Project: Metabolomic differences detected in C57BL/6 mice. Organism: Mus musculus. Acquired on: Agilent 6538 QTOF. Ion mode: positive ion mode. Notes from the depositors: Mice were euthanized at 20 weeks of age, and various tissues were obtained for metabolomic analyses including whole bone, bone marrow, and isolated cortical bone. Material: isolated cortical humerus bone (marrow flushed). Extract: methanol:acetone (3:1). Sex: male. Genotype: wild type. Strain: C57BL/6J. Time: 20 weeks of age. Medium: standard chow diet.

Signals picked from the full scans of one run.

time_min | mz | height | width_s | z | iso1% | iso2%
3.03 | 320.090 | 5.8e3 | 12 | - | - | -
3.03 | 643.288 | 4.3e3 | 26 | - | - | -
3.03 | 425.131 | 4.0e3 | 5 | - | - | -
3.03 | 575.216 | 3.8e3 | 5 | - | - | -
3.03 | 450.164 | 3.3e3 | 40 | 1 | 36 | -
3.03 | 227.158 | 2.7e3 | 65 | - | - | -
3.03 | 260.050 | 2.6e3 | 18 | - | - | -
3.03 | 285.000 | 2.6e3 | 30 | - | - | -
3.03 | 297.050 | 2.0e3 | 25 | - | - | -
3.03 | 614.862 | 1.6e3 | 12 | - | - | -
3.03 | 263.200 | 1.4e3 | 14 | - | - | -
3.05 | 627.308 | 6.3e3 | 27 | - | - | -
3.05 | 343.126 | 6.2e3 | 8 | - | - | -
3.05 | 459.270 | 5.5e3 | 12 | - | - | -
3.05 | 581.824 | 4.4e3 | 20 | - | - | -
3.05 | 584.873 | 3.7e3 | 7 | - | - | -
3.05 | 509.276 | 3.6e3 | 22 | 2 | 51 | -
3.05 | 570.346 | 3.0e3 | 19 | 2 | 111 | -
3.05 | 1082.619 | 2.2e3 | 19 | - | - | -
3.05 | 441.104 | 1.6e3 | 5 | - | - | -
3.05 | 259.108 | 1.5e3 | 29 | - | - | -
3.05 | 596.325 | 1.5e3 | 18 | - | - | -
3.05 | 995.566 | 1.4e3 | 15 | - | - | -
3.05 | 713.428 | 1.3e3 | 14 | - | - | -
3.07 | 336.064 | 4.7e3 | 16 | - | - | -
3.07 | 525.205 | 3.9e3 | 19 | - | - | -
3.07 | 625.333 | 3.5e3 | 25 | - | - | -
3.07 | 1065.641 | 2.8e3 | 45 | - | - | -
3.07 | 293.071 | 2.3e3 | 18 | - | - | -
3.07 | 346.012 | 2.2e3 | 5 | - | - | -
3.07 | 316.157 | 1.5e3 | 14 | - | - | -
3.07 | 167.134 | 1.5e3 | 19 | - | - | -
3.07 | 597.336 | 1.2e3 | 8 | - | - | -
3.09 | 135.001 | 7.1e3 | 31 | - | - | -
3.09 | 567.327 | 4.5e3 | 10 | - | - | -
3.09 | 563.853 | 4.1e3 | 25 | 2 | 81 | -
3.09 | 617.340 | 3.3e3 | 27 | 1 | 56 | -
3.09 | 455.047 | 2.5e3 | 18 | - | - | -
3.09 | 529.814 | 2.3e3 | 12 | - | - | -
3.09 | 536.794 | 2.2e3 | 14 | - | - | -
